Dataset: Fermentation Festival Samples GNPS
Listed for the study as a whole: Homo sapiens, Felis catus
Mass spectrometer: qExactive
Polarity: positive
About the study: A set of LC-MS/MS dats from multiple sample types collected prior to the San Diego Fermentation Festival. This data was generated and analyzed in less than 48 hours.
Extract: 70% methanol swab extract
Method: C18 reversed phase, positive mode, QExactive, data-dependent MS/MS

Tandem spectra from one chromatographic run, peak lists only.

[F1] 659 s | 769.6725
197.0110; 11 | 198.9908; 8 | 213.0064; 31 | 214.9852; 38 | 229.0011; 100 | 230.9808; 9 | 231.0167; 3 | 232.9963; 12 | 247.0114; 21 | 248.9909; 7 |
267.0899; 7 | 281.1049; 3 | 283.0833; 3 | 435.2780; 2 | 769.6689; 11

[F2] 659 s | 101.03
101.0349; 67 | 101.0713; 100 | 101.0793; 17 | 101.1076; 29

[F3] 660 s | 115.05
115.0503; 73 | 115.0759; 18 | 115.0870; 30 | 115.0950; 100 | 115.1231; 7

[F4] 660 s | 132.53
100.0144; 7 | 101.0110; 2 | 105.0702; 5 | 112.0359; 8 | 113.9639; 10 | 115.9641; 9 | 116.9729; 7 | 117.9596; 100 | 118.9603; 3 | 118.9676; 20 |
125.9723; 4

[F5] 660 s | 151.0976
105.0699; 2 | 107.0857; 3 | 109.0648; 2 | 109.0763; 8 | 109.1014; 2 | 110.0714; 44 | 111.0793; 72 | 124.0869; 14 | 133.1010; 2 | 134.0711; 9 |
151.0976; 100

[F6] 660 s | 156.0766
110.0715; 100 | 114.0666; 10 | 139.0738; 22 | 156.0797; 9

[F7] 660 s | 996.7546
147.1199; 42 | 209.0473; 40 | 213.0053; 22 | 214.9857; 29 | 229.0010; 100 | 240.9833; 19 | 247.0115; 22 | 254.9625; 28 | 254.9981; 25 | 256.9784; 14 |
267.0896; 32 | 268.9782; 18 | 281.1046; 32 | 283.0849; 20 | 293.1400; 40 | 297.0986; 23 | 325.0765; 50 | 339.0927; 30 | 379.2520; 20 | 409.1705; 34 |
433.2975; 58 | 601.4847; 82

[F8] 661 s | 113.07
113.0595; 15 | 113.0712; 70 | 113.0838; 14 | 113.0903; 95 | 113.1074; 100

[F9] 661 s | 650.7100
254.2834; 2 | 268.2993; 6 | 282.3150; 100 | 296.3302; 2 | 454.4973; 2 | 478.5336; 3 | 492.5491; 10 | 496.5434; 9 | 510.5595; 3 | 520.5805; 44 |
522.5967; 13 | 538.5909; 15

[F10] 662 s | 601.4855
197.0113; 17 | 198.9908; 7 | 213.0065; 23 | 214.9855; 40 | 229.0011; 100 | 230.9816; 3 | 232.9964; 13 | 247.0119; 23 | 248.9905; 4 | 267.0891; 13 |
281.1056; 8 | 283.0844; 11 | 297.0985; 4 | 301.0925; 3 | 601.4902; 10

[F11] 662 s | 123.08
111.5377; 3 | 123.0793; 100

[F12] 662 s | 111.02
106.0150; 100

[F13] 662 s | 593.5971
309.3254; 20 | 310.3098; 100 | 327.3362; 12

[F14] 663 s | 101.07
101.0349; 73 | 101.0713; 100 | 101.0792; 18 | 101.1077; 27

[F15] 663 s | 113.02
113.0600; 14 | 113.0711; 100 | 113.0836; 16 | 113.0903; 98 | 113.1074; 79

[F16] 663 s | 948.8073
197.0113; 12 | 213.0061; 28 | 214.9855; 29 | 229.0010; 100 | 232.9957; 15 | 240.9828; 15 | 247.0114; 21 | 254.9620; 20 | 254.9983; 19 | 256.9776; 10 |
267.0893; 17 | 268.9782; 13 | 281.1050; 24 | 283.0847; 13 | 297.0994; 12 | 299.0791; 9 | 325.0769; 26 | 339.0919; 11 | 435.2762; 12 | 493.2645; 10 |
601.4855; 71 | 769.6724; 71

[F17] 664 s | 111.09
102.9570; 1 | 111.0919; 100

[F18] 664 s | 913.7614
240.9828; 70 | 254.9623; 100 | 254.9986; 81 | 256.9778; 43 | 257.0132; 4 | 258.9929; 12 | 268.9777; 47 | 270.9936; 34 | 272.9723; 15 | 274.9883; 30 |
289.0048; 9 | 321.2406; 5 | 325.0762; 57 | 327.0929; 14 | 339.0561; 8 | 339.0927; 23 | 341.0714; 11 | 409.1699; 4 | 493.2656; 17 | 577.3578; 5 |
615.4918; 20 | 657.5029; 14

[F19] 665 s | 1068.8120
147.1199; 45 | 197.0114; 14 | 213.0058; 34 | 214.9859; 13 | 229.0012; 86 | 247.0121; 14 | 254.9614; 12 | 254.9988; 23 | 267.0888; 34 | 268.9784; 13 |
274.9900; 9 | 281.1047; 50 | 283.0846; 26 | 297.0985; 12 | 325.0760; 68 | 339.0925; 37 | 341.1070; 9 | 409.1693; 44 | 411.1865; 14 | 433.2971; 100 |
577.3599; 10 | 601.4850; 78

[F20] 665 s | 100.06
100.0400; 5 | 100.0509; 14 | 100.0760; 100 | 100.1124; 6

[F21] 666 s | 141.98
100.0508; 97 | 100.0872; 15 | 100.9570; 14 | 101.0713; 4 | 112.0868; 4 | 113.9637; 14 | 118.9674; 100 | 124.0866; 2 | 125.1073; 9 | 141.9830; 2

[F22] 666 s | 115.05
102.8578; 6 | 115.0502; 100

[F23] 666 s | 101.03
101.0348; 76 | 101.0713; 100 | 101.0792; 14 | 101.1077; 26

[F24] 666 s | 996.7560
147.1196; 48 | 197.0114; 15 | 209.0480; 38 | 213.0067; 21 | 214.9850; 23 | 229.0011; 100 | 247.0114; 19 | 254.9622; 22 | 254.9996; 23 | 267.0891; 22 |
268.9774; 17 | 281.1054; 27 | 283.0844; 24 | 293.1412; 38 | 297.1009; 26 | 325.0766; 50 | 339.0925; 29 | 379.2494; 20 | 409.1689; 30 | 411.1858; 17 |
433.2984; 58 | 601.4844; 69

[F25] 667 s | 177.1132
110.0715; 4 | 120.0557; 4 | 136.0870; 3 | 137.0820; 100 | 138.1026; 6 | 155.9747; 3 | 162.1019; 5

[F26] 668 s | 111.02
102.9567; 81 | 106.0150; 100

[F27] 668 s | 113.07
113.0598; 17 | 113.0712; 86 | 113.0838; 15 | 113.0904; 100 | 113.1074; 98

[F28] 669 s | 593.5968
309.3258; 22 | 310.3098; 100 | 327.3363; 11

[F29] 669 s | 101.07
101.0348; 67 | 101.0713; 100 | 101.0791; 14 | 101.1077; 31

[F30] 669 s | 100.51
100.0395; 4 | 100.0509; 12 | 100.0760; 100 | 100.1124; 6

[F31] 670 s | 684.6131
109.1014; 29 | 111.1170; 10 | 123.1169; 18 | 137.1324; 10 | 151.1480; 3 | 239.2367; 19 | 249.2571; 2 | 267.2682; 8 | 383.3149; 100 | 411.3464; 78 |
447.3447; 2 | 579.5338; 44

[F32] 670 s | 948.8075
197.0111; 18 | 213.0062; 29 | 214.9854; 30 | 229.0011; 100 | 232.9955; 12 | 240.9831; 17 | 247.0114; 22 | 254.9624; 22 | 254.9984; 20 | 256.9774; 9 |
267.0897; 20 | 268.9781; 14 | 270.9932; 9 | 281.1049; 21 | 283.0840; 13 | 297.1002; 11 | 325.0769; 21 | 339.0929; 11 | 435.2771; 15 | 493.2646; 10 |
601.4855; 65 | 769.6721; 65

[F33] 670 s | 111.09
102.9566; 1 | 111.0919; 100

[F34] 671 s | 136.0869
107.0606; 2 | 109.0108; 1 | 109.0763; 31 | 119.0604; 7 | 121.0631; 1 | 121.0892; 1 | 136.0867; 100

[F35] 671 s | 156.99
111.0748; 4 | 115.9643; 100 | 133.9746; 16 | 139.1117; 2

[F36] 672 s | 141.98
100.0509; 82 | 100.0871; 8 | 100.9571; 14 | 101.0713; 4 | 113.9639; 18 | 118.9675; 100 | 125.1077; 9 | 131.9744; 3 | 141.9832; 2

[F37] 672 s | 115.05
115.0504; 63 | 115.0755; 24 | 115.0868; 27 | 115.0950; 100 | 115.1229; 9

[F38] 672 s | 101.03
101.0349; 72 | 101.0713; 100 | 101.0792; 18 | 101.1076; 28

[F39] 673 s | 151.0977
107.0605; 2 | 107.0857; 4 | 109.0763; 9 | 110.0715; 46 | 111.0793; 77 | 124.0870; 15 | 134.0712; 10 | 151.0977; 100

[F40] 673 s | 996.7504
147.1200; 50 | 209.0479; 39 | 213.0067; 31 | 214.9855; 28 | 229.0009; 100 | 247.0112; 19 | 254.9628; 32 | 254.9972; 21 | 267.0893; 27 | 268.9783; 21 |
270.9940; 16 | 281.1053; 42 | 283.0848; 25 | 293.1413; 38 | 297.1012; 27 | 325.0764; 61 | 339.0922; 33 | 379.2505; 22 | 409.1710; 41 | 433.2982; 59 |
493.2646; 16 | 601.4860; 79

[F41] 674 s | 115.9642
102.8486; 15 | 115.9642; 100

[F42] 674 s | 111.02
102.9565; 66 | 106.0154; 100

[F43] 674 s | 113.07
100.9569; 3 | 101.9925; 3 | 113.0714; 100

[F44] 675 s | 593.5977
309.3257; 22 | 310.3098; 100 | 327.3364; 13

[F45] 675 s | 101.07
101.0349; 67 | 101.0713; 100 | 101.0793; 20 | 101.1077; 22

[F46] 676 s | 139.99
116.9721; 100 | 122.0714; 23 | 123.0917; 6 | 126.9676; 3 | 139.9877; 3

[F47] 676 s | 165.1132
107.0608; 11 | 109.0761; 2 | 110.0717; 4 | 111.0794; 5 | 111.0918; 12 | 116.9721; 4 | 119.0856; 5 | 121.0763; 2 | 122.0231; 2 | 122.0710; 12 |
123.0667; 12 | 123.0918; 14 | 124.0505; 2 | 124.0870; 43 | 125.0949; 9 | 136.0870; 3 | 137.0597; 4 | 137.0958; 2 | 138.1024; 10 | 147.0799; 2 |
148.0868; 32 | 165.1135; 100

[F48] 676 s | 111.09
110.0718; 5 | 111.0438; 1 | 111.0561; 1 | 111.0678; 2 | 111.0919; 100

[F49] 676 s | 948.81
197.0109; 16 | 198.9898; 10 | 213.0059; 29 | 214.9854; 29 | 229.0011; 100 | 232.9959; 11 | 240.9831; 18 | 247.0116; 24 | 254.9621; 22 | 254.9986; 16 |
256.9780; 8 | 267.0891; 17 | 268.9775; 11 | 281.1045; 22 | 283.0835; 14 | 297.0996; 9 | 325.0765; 20 | 435.2785; 13 | 493.2654; 9 | 577.3578; 8 |
601.4856; 66 | 769.6732; 65

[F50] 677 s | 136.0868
107.0606; 3 | 109.0108; 2 | 109.0762; 30 | 119.0606; 5 | 121.0642; 1 | 129.9866; 1 | 136.0867; 100

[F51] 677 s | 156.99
111.0749; 4 | 111.0920; 3 | 115.9642; 100 | 133.9746; 19

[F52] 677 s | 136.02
107.0607; 1 | 109.0107; 2 | 109.0761; 20 | 119.0603; 5 | 136.0214; 100

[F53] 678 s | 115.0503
100.9212; 6 | 109.9128; 6 | 115.0502; 100

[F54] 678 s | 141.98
100.0508; 76 | 100.0874; 9 | 100.9570; 16 | 101.0713; 4 | 111.0919; 3 | 113.9639; 15 | 118.9675; 100 | 125.1076; 8 | 141.9833; 4

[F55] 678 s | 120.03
100.8733; 19 | 105.0704; 100

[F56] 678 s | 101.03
101.0349; 62 | 101.0713; 100 | 101.0792; 16 | 101.1077; 24

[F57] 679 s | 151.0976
107.0607; 2 | 107.0859; 3 | 109.0647; 3 | 109.0764; 9 | 109.1014; 2 | 110.0715; 43 | 111.0793; 74 | 124.0870; 16 | 133.1009; 3 | 134.0712; 10 |
151.0976; 100

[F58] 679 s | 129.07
101.0714; 3 | 111.0807; 9 | 111.0920; 11 | 112.0953; 100

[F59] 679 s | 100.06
100.0399; 3 | 100.0509; 13 | 100.0760; 100 | 100.1124; 6

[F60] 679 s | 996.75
147.1194; 35 | 197.0116; 20 | 209.0471; 32 | 213.0054; 25 | 214.9855; 27 | 229.0011; 100 | 247.0121; 20 | 254.9626; 28 | 254.9992; 23 | 267.0885; 30 |
268.9777; 19 | 270.9934; 15 | 281.1046; 30 | 283.0847; 18 | 293.1419; 28 | 297.0975; 22 | 325.0775; 55 | 339.0928; 31 | 379.2510; 18 | 409.1695; 33 |
433.2976; 58 | 601.4848; 72

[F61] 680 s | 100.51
100.0396; 3 | 100.0509; 11 | 100.0760; 100 | 100.1125; 7 | 100.9570; 1

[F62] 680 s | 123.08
115.8119; 3 | 123.0794; 100

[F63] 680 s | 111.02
110.0711; 5 | 111.0444; 1 | 111.0557; 1 | 111.0678; 3 | 111.0918; 100
